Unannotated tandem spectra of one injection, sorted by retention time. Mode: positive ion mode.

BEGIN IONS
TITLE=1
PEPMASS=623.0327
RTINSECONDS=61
351.9568 124
393.9710 147
455.9801 137
457.9747 101
475.9916 166
477.9793 201
540.0064 953
541.0148 171
558.0126 201
623.0288 999
END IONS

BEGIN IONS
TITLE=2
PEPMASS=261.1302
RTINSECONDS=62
133.0256 152
143.9760 86
150.0548 117
161.9878 152
174.9368 93
175.0767 95
195.0103 126
233.0527 97
255.8839 123
261.1307 999
END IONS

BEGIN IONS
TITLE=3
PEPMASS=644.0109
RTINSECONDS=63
274.8683 124
298.0601 176
381.2717 143
493.0704 115
582.0132 174
602.0122 572
603.0470 159
619.9511 146
630.9965 157
644.0063 999
END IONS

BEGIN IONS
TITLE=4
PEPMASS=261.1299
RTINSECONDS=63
113.0339 89
143.9830 126
172.9390 98
175.0774 34
180.0091 54
210.9204 74
245.0893 82
261.1311 999
END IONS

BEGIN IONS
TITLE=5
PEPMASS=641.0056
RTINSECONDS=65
199.0501 160
314.1629 175
351.8783 169
387.1029 198
436.7282 169
463.1650 195
513.8667 209
602.0228 999
603.0214 393
641.0026 162
END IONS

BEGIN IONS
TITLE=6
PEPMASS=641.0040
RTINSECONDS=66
269.0086 203
329.9407 167
435.9832 182
519.9770 190
539.9866 184
602.0183 999
603.0273 265
604.0270 167
631.5011 184
637.9803 148
END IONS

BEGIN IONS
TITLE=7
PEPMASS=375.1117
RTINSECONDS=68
199.0493 999
200.0584 171
201.0412 70
222.0492 93
229.9870 118
233.1236 91
235.0291 78
244.0204 111
290.8850 84
331.2148 76
END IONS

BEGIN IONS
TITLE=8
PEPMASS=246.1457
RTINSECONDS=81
120.0827 999
123.0992 595
132.0465 627
144.0768 793
184.0348 801
201.1651 925
215.1786 685
216.9247 462
229.1071 413
236.0123 487
END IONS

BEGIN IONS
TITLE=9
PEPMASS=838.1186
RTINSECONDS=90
144.0791 122
215.9638 55
217.0984 155
539.9894 47
593.3745 46
616.1349 44
622.0309 999
623.0302 241
643.9998 130
717.8431 45
END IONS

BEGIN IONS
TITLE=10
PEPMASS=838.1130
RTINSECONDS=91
144.0805 156
217.0950 140
218.0957 45
540.0124 37
621.8967 33
621.9420 42
622.0240 999
623.0282 96
624.0326 42
644.0056 53
END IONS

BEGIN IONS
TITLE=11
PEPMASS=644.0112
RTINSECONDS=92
100.0710 134
317.0908 130
323.0122 170
455.9620 123
513.9493 123
520.0061 130
540.0059 293
582.0069 145
602.0107 311
644.0114 999
END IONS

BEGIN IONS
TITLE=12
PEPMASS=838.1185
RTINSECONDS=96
144.0790 274
217.0951 227
218.0972 44
622.0231 999
623.0330 155
624.0137 32
644.0070 77
END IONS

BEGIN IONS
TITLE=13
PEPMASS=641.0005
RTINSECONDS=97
290.0330 388
310.9871 560
313.9350 302
315.0780 337
427.0406 376
471.2717 388
519.0297 317
602.0211 999
619.8210 321
641.0084 408
END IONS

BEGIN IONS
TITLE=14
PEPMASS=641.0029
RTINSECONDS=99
455.9744 82
517.9985 116
540.0130 80
582.0220 230
602.0183 999
603.0260 107
604.0577 75
609.2241 111
622.0267 127
640.9990 328
END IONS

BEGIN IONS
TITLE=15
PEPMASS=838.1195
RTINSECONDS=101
144.0788 173
217.0947 463
221.1096 126
232.9490 146
540.0017 198
550.3985 146
622.0350 999
623.0270 247
644.0118 463
713.9454 131
END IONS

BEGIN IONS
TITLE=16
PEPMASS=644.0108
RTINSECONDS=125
123.9938 121
341.9028 120
540.0054 221
562.0042 254
579.7510 121
582.0143 177
602.0209 491
602.0355 489
639.9738 127
644.0132 999
END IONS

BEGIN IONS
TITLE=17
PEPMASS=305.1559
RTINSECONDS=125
107.0775 80
130.0688 124
153.0204 97
229.0708 60
288.1997 53
297.1030 61
305.1574 999
END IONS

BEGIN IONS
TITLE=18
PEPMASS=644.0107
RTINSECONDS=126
120.9949 126
288.9909 127
395.9729 130
518.0102 128
539.9966 114
541.9975 193
602.0324 345
603.0294 121
637.9833 141
644.0071 999
END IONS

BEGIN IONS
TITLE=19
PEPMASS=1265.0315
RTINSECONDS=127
140.0646 131
225.1197 138
226.9564 105
338.0931 142
644.0154 999
644.9558 178
645.0223 304
654.3403 93
698.3656 182
1200.0398 91
END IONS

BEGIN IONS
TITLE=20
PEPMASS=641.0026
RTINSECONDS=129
416.0219 95
427.1269 103
464.5136 120
477.9982 178
492.6984 157
517.9944 121
538.0062 116
602.0238 999
603.0239 339
622.0454 113
END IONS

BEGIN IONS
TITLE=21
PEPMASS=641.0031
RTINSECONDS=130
249.0813 300
272.9384 183
458.7014 191
519.0223 261
540.0030 166
550.1014 233
582.0176 255
602.0318 999
603.0305 594
637.9824 166
END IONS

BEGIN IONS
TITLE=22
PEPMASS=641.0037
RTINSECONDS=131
271.0351 56
305.2395 81
404.0928 70
411.9636 59
517.9928 62
601.9711 61
602.0215 999
603.0152 77
617.9731 58
641.0054 58
END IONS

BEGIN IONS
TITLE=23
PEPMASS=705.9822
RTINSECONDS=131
338.1069 77
534.1689 75
582.0190 230
602.0306 325
622.0175 76
644.0070 502
644.3279 76
645.0095 162
685.9662 237
705.9802 999
END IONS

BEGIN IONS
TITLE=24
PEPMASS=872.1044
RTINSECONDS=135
251.0866 278
432.4345 126
444.9684 90
588.0115 86
644.0099 999
645.0020 130
646.0135 97
705.9794 135
715.9976 150
753.8714 127
END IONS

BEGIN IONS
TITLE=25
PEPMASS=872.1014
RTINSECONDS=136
251.0817 303
418.9474 87
453.9664 82
529.5146 83
605.0537 102
623.8133 82
644.0074 999
645.0251 145
705.9810 141
706.9911 82
END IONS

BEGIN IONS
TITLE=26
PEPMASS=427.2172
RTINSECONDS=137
140.0528 105
140.0682 109
143.9798 133
169.1317 301
172.8964 165
205.0821 149
215.1375 999
266.1118 96
272.1715 116
285.0474 118
END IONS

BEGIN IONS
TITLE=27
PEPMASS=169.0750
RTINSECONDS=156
115.0509 82
142.0640 84
154.0484 41
167.0573 62
169.0745 999
END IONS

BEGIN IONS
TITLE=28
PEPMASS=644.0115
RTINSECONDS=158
183.0768 227
204.9966 201
207.9608 225
455.9897 371
520.0024 350
521.9933 251
540.0104 203
602.0282 999
603.0219 270
644.0181 583
END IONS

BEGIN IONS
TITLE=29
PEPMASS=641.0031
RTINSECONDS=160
212.1018 195
271.1450 134
327.1676 186
329.1693 137
340.1760 149
443.2430 140
494.2289 140
569.2082 182
602.0229 999
603.0404 234
END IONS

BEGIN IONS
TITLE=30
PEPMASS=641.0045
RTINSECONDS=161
193.1321 222
212.1079 410
271.9488 206
290.9787 199
300.9762 202
349.0780 213
357.2264 193
518.0054 227
541.0057 190
602.0231 999
END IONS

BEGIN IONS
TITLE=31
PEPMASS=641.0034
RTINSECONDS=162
217.1178 125
279.0948 154
346.0979 114
382.9892 112
464.2204 131
485.2495 120
540.0081 160
602.0257 999
604.0074 145
641.0019 283
END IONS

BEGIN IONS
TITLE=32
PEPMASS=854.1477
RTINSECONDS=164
250.9274 138
331.2246 96
491.0396 102
584.0239 120
589.2436 129
636.2282 93
644.0180 999
645.0092 131
715.6398 91
766.1199 127
END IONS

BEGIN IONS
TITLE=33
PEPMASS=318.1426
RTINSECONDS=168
144.0449 999
146.0720 89
162.0623 93
193.0772 108
209.1604 74
218.1754 99
221.1644 107
222.9007 76
231.9732 74
234.0430 87
END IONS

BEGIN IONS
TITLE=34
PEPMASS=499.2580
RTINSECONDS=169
199.1061 113
217.1172 999
266.1225 113
302.1608 127
314.1689 488
346.1464 345
363.1779 362
446.2227 150
474.2067 910
475.2152 219
END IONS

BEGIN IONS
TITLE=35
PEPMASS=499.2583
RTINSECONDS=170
191.0802 112
217.1179 960
266.1215 226
314.1710 785
315.1730 123
346.1507 528
363.1784 369
446.2161 380
474.2090 999
475.2112 265
END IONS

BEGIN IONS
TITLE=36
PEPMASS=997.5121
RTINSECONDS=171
266.1270 74
314.1723 103
363.1749 84
446.2112 68
474.2128 382
475.2155 111
656.3597 71
684.3442 540
685.3501 320
997.5109 999
END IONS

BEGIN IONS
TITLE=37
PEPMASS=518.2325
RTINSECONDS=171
238.1580 289
419.1809 349
419.6829 369
467.7057 999
487.2328 414
487.7193 242
489.2207 367
496.2169 708
497.2076 309
501.2177 256
END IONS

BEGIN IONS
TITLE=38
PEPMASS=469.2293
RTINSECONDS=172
110.0690 95
167.0823 155
167.1459 94
212.0995 100
229.1543 999
230.1596 154
261.1211 101
313.0363 88
318.8953 81
435.2316 84
END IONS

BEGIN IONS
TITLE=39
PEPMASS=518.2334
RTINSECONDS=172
129.0858 233
204.0905 212
233.1283 246
363.6585 283
382.0088 216
467.7276 287
487.2370 598
496.7206 248
509.7318 320
518.2382 999
END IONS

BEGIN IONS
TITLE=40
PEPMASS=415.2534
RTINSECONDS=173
123.1178 217
129.1040 150
131.0764 181
133.0846 516
159.0628 207
201.8376 159
202.1069 200
211.1473 336
216.1215 999
352.1595 159
END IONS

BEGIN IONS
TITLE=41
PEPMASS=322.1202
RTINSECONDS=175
151.0361 186
181.0813 89
217.0795 999
220.0849 99
226.1205 95
235.0927 509
236.1113 159
280.0923 93
281.1094 107
284.0922 111
END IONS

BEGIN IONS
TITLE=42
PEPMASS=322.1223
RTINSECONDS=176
122.0076 99
140.0692 92
189.0465 240
200.0435 114
217.0786 999
219.0964 146
235.0860 363
236.0847 139
280.1173 172
322.1257 126
END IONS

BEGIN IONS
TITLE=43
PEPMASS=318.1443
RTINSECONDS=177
116.0480 208
138.9782 105
144.0440 999
145.0435 136
188.9850 110
189.0753 132
218.1467 156
227.0709 145
252.1504 186
273.0446 123
END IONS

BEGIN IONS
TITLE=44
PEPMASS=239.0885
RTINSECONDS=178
110.9737 135
123.0151 169
165.9779 219
166.9869 999
167.9901 224
168.9650 116
191.9937 239
210.0026 112
212.1130 123
219.9883 346
END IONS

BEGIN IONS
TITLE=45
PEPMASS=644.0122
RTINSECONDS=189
271.9309 151
315.1518 160
337.1505 225
516.2169 222
559.9547 153
602.0233 607
603.0300 198
619.9528 203
631.1752 167
644.0152 999
END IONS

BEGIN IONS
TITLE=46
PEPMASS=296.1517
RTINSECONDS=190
208.0476 911
212.1237 736
227.0308 999
248.2086 596
249.1109 964
272.1322 736
273.1221 911
277.2274 798
285.1822 815
289.1682 657
END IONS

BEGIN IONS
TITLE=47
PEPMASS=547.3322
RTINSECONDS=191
133.0846 999
169.1340 176
177.1105 537
199.0060 207
253.1700 187
328.6939 205
400.1085 164
422.0696 201
425.1267 185
450.2463 166
END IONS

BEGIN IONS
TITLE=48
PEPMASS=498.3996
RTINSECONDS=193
209.1633 218
210.1501 288
211.1512 71
226.1887 145
326.2739 76
336.2252 94
435.3350 377
436.3359 119
453.3445 999
454.3442 369
END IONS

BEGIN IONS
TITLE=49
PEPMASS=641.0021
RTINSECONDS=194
341.1196 82
428.2508 74
488.2053 68
497.9860 72
537.9539 92
594.1736 72
602.0228 999
603.0138 127
631.4998 82
638.4388 70
END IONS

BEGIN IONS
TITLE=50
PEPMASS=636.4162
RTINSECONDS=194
133.0850 999
177.1102 480
177.1405 211
229.1230 145
353.2166 163
415.2699 239
486.2717 137
569.3078 172
602.0320 265
636.4197 539
END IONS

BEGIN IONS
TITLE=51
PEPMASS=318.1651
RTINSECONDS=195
105.0721 437
130.0642 459
149.0587 999
170.0747 356
183.0720 420
211.0715 437
224.1362 407
265.1149 343
281.0460 347
301.1045 459
END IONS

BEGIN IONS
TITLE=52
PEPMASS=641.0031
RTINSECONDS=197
165.0688 121
213.1579 107
229.0899 132
430.0254 102
455.9789 108
517.9962 140
582.0125 131
602.0228 999
603.0444 124
641.0052 156
END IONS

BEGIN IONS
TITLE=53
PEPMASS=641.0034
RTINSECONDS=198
197.1264 91
329.1239 94
330.1956 100
342.0383 130
415.2141 102
582.0212 106
602.0242 999
603.0326 296
639.4122 99
641.0076 117
END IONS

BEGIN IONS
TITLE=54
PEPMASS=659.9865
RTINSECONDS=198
602.0312 43
657.2578 30
657.3682 999
658.3707 481
END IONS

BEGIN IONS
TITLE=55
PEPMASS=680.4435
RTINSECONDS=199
133.0830 999
177.1102 579
219.1199 201
221.1346 406
224.1599 223
441.2827 205
483.7162 285
505.5811 207
635.3892 454
680.4434 985
END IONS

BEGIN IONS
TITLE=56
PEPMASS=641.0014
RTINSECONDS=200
333.1170 70
383.1002 70
520.0011 82
566.1284 64
570.2824 65
582.0056 83
602.0193 999
603.0209 267
638.0148 69
641.0037 211
END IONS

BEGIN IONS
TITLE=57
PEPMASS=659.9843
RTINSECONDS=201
217.0186 100
328.1977 108
465.5347 109
540.2072 104
602.0262 215
608.7695 103
640.9984 131
657.3648 999
657.4563 106
658.3588 360
END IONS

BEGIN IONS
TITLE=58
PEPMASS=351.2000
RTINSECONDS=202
102.0682 785
112.1096 505
133.0816 999
147.1187 599
163.0005 560
177.1154 796
225.1695 527
265.1237 489
267.1840 565
285.0672 577
END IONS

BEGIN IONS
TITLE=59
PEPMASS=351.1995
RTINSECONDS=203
124.0786 509
131.0659 408
133.0868 999
167.9855 370
179.1521 341
201.0970 480
203.1777 408
212.9542 629
246.9886 504
247.0630 403
END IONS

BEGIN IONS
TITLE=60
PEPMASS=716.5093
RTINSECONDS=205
225.0701 180
249.9659 182
602.0220 999
622.0419 182
634.8154 180
641.0003 509
679.9887 565
698.0045 219
713.4352 201
714.4367 210
END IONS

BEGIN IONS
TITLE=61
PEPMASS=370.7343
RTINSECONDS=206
124.0806 384
133.0853 999
177.1105 763
187.1440 210
189.0374 216
221.1427 312
259.1219 194
290.9841 218
308.9410 206
349.0184 240
END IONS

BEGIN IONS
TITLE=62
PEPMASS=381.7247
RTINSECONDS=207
133.0840 999
177.1107 761
189.0440 430
197.0823 315
205.0911 318
218.0956 337
240.1105 804
262.1254 518
330.3077 307
359.1849 833
END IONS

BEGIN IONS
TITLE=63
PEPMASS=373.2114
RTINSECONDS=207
102.0681 263
133.0845 999
177.1137 540
221.1395 335
268.9876 265
280.9796 252
290.9803 341
298.9893 225
308.9838 376
329.9911 248
END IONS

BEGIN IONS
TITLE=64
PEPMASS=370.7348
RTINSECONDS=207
113.9898 529
133.0866 999
177.1083 721
192.0612 383
194.0611 552
225.1548 401
279.9683 497
280.9699 429
300.9776 429
353.9639 383
END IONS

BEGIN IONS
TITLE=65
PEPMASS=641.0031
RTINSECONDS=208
205.0928 156
212.1042 145
310.9950 156
445.2419 174
539.2367 153
540.9979 151
602.0112 999
603.0131 148
603.0618 150
637.9736 155
END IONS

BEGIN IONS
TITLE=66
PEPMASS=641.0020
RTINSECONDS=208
200.8895 88
339.9987 100
394.9615 84
415.9764 79
463.2275 89
540.0197 99
543.2026 102
582.0081 188
599.8081 81
602.0218 999
END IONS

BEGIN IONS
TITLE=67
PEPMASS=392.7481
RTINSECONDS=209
103.0709 187
112.1065 199
133.0842 999
136.0697 198
149.0253 360
166.1001 212
177.1080 266
178.1157 168
221.1446 349
290.9801 198
END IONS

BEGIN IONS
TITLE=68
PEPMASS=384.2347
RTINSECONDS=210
102.0569 140
113.0569 117
115.0742 186
133.0839 999
134.0953 128
178.1130 126
183.1478 422
205.1320 655
205.1703 120
331.2137 174
END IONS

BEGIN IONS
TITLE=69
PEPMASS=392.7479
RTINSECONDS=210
102.0705 579
112.1110 893
133.0829 492
149.0260 438
149.0566 383
168.1126 317
177.1127 999
221.1372 530
270.9703 348
318.9918 300
END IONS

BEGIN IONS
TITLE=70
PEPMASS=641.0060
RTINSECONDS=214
118.0661 136
120.9743 113
323.1363 148
429.0731 114
508.7338 116
540.0029 156
582.0107 139
602.0215 999
603.0219 248
640.9988 490
END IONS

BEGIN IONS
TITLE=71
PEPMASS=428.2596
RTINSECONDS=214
102.0668 138
124.0806 108
133.0843 999
133.1065 70
177.1087 364
178.1181 52
197.1444 60
218.0931 60
221.1400 55
239.1468 58
END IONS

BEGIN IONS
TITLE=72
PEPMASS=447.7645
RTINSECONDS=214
102.0662 161
133.0858 999
144.0780 443
166.0913 190
167.0928 164
177.1113 693
221.1381 310
277.0889 206
287.1535 207
425.2223 205
END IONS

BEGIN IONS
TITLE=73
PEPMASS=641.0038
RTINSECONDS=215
297.2364 99
305.0457 89
352.1114 85
383.9727 89
437.8889 126
447.7456 87
479.9944 84
539.9953 101
602.0231 999
603.0347 157
END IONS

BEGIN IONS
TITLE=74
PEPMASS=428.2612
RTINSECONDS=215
102.0669 380
115.0776 77
124.0796 161
131.0665 119
133.0844 999
135.1096 96
151.0808 80
177.1090 438
181.0733 84
311.1519 114
END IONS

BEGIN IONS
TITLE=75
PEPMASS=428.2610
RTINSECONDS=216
102.0661 112
113.0564 123
124.0670 136
131.0727 150
133.0839 999
134.0905 150
177.1117 370
285.1004 185
346.4293 124
426.2748 134
END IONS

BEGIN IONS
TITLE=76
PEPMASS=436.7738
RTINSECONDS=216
121.0142 179
124.0801 316
133.0844 999
135.0442 132
135.1090 141
177.1132 576
198.0914 211
326.0256 158
334.0453 141
414.2011 155
END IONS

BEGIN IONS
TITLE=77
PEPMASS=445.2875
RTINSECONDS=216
175.1110 277
177.1114 999
196.0892 245
229.1587 242
262.1200 360
284.1445 297
287.1854 245
294.9556 270
404.2126 317
435.2277 365
END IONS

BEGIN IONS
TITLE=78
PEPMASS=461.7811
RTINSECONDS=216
95.0470 618
144.0806 709
227.1197 877
263.1349 930
277.1024 999
287.1466 991
328.1370 694
361.1965 694
370.1770 640
411.1384 839
END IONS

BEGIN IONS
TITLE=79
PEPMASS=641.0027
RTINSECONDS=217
133.0863 127
149.9957 94
283.1525 92
298.1132 88
414.1215 95
582.0105 187
582.3319 112
602.0244 999
603.0203 172
641.0103 296
END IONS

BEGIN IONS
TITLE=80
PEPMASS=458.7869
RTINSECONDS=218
132.0765 198
133.0848 999
134.0871 116
155.1067 103
177.1111 553
178.0856 178
221.1409 297
261.1332 125
265.1691 134
409.0854 102
END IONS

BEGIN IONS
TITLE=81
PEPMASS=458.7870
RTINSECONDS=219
129.0551 134
131.0734 129
133.0847 999
177.1085 206
221.1352 98
246.1410 101
285.1208 113
332.1700 123
386.0116 103
457.2401 103
END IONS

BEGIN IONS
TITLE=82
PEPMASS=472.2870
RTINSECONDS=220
102.0673 471
111.0699 83
131.0691 78
133.0841 999
146.0923 131
168.1071 71
175.0951 84
177.1119 532
178.1151 120
469.2470 123
END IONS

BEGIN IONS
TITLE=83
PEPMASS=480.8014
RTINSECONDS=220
102.0663 227
124.0817 118
133.0845 999
166.0922 106
168.1063 81
175.0974 80
177.1128 440
221.1393 160
309.1899 95
391.1862 119
END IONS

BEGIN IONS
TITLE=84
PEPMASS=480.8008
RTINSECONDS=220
102.0674 100
131.0726 81
133.0834 999
175.0921 143
177.1103 581
178.1139 129
195.1309 102
221.1334 164
245.0612 83
370.1263 93
END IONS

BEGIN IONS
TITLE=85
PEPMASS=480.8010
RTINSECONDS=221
98.9195 171
102.0654 385
133.0871 999
173.0313 174
175.1059 159
177.1116 801
195.1309 140
239.1407 162
261.1268 161
351.0115 177
END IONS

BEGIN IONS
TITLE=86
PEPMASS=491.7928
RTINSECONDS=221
124.0834 138
133.0837 999
157.0776 133
166.0907 162
177.1084 462
221.1434 242
262.1248 135
304.1707 130
309.1910 148
444.6873 125
END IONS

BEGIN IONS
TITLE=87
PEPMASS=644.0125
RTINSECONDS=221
279.0009 174
373.9602 215
393.9760 236
562.0359 252
602.0215 999
604.3543 449
637.9919 220
639.9748 219
641.3666 319
644.0122 396
END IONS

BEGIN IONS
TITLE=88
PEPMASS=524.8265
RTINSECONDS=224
111.0699 75
131.0670 75
133.0851 999
134.0884 75
155.0967 108
166.0905 59
177.1110 527
178.1164 106
265.1627 77
523.2694 77
END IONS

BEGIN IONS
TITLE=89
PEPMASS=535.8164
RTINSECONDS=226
102.0672 131
124.0794 178
133.0852 999
146.0940 118
159.0939 88
177.1090 573
221.1400 100
287.1529 108
305.1556 72
321.1331 69
END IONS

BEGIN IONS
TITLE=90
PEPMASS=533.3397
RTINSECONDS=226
124.0807 208
133.0841 999
144.0777 367
160.0661 216
177.1088 387
188.1019 214
265.1661 338
523.2656 230
524.7220 273
527.3049 296
END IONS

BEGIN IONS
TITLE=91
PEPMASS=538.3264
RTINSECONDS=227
102.0675 426
115.0742 65
131.0702 77
133.0847 999
147.0931 92
159.1012 98
177.1116 614
229.1542 74
354.1002 91
404.0711 67
END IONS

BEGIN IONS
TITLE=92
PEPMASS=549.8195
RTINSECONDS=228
133.0860 999
134.0901 176
144.0759 83
177.1089 486
188.1006 104
221.1372 218
230.0694 75
304.1519 83
338.1286 138
479.2584 100
END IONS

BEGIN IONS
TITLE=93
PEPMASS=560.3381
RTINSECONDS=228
102.0655 158
124.0795 254
133.0854 999
134.0870 150
146.0935 194
155.0995 108
177.1116 513
221.1375 174
390.9015 254
392.8925 104
END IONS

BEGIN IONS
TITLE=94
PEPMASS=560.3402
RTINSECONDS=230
131.0699 163
133.0843 999
134.0823 118
177.1133 628
199.1238 136
371.1103 122
390.9081 118
392.1516 113
411.1480 117
468.1483 121
END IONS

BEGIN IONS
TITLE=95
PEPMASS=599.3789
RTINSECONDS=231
131.0714 184
133.0848 772
144.0753 198
166.0930 198
177.1130 999
188.1042 195
210.1091 133
221.1367 390
283.1779 214
309.1910 119
END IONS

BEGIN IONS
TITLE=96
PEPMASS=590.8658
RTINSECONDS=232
102.0691 218
113.0574 375
133.0855 999
144.0770 201
154.1568 182
155.1000 307
177.1145 559
265.1643 185
313.9409 174
393.2089 191
END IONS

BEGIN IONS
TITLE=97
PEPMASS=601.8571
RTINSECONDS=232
102.0677 69
117.0929 75
124.0812 136
133.0846 999
155.0982 90
166.0892 120
175.0967 102
177.1099 487
210.1135 78
221.1351 147
END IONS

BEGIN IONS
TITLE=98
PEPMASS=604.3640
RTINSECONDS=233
102.0634 185
115.0694 69
124.0810 115
133.0831 999
177.1087 222
221.1312 104
315.0886 76
334.7244 72
389.1291 84
587.2429 67
END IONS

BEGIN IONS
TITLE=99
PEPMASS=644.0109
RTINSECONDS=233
133.0850 897
166.0896 196
177.1097 999
188.1042 177
199.0901 155
221.1389 228
435.2240 173
602.0200 203
613.3696 156
644.0098 321
END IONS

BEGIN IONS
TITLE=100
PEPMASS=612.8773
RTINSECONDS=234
124.0765 154
133.0864 999
144.0787 290
177.1129 780
188.1021 155
222.1428 222
391.1941 213
394.1457 171
481.7301 164
609.8096 175
END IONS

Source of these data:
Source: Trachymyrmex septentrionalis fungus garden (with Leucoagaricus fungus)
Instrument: maXis
Study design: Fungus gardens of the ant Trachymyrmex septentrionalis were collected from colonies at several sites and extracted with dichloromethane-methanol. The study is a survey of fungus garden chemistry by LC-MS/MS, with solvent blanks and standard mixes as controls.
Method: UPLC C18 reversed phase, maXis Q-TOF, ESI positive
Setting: North Carolina (colony collection site)
Health: healthy
Latitude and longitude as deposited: 34.92 N, 79.35 W
Material: fungus garden
Extract: dichloromethane-methanol 2:1
Study: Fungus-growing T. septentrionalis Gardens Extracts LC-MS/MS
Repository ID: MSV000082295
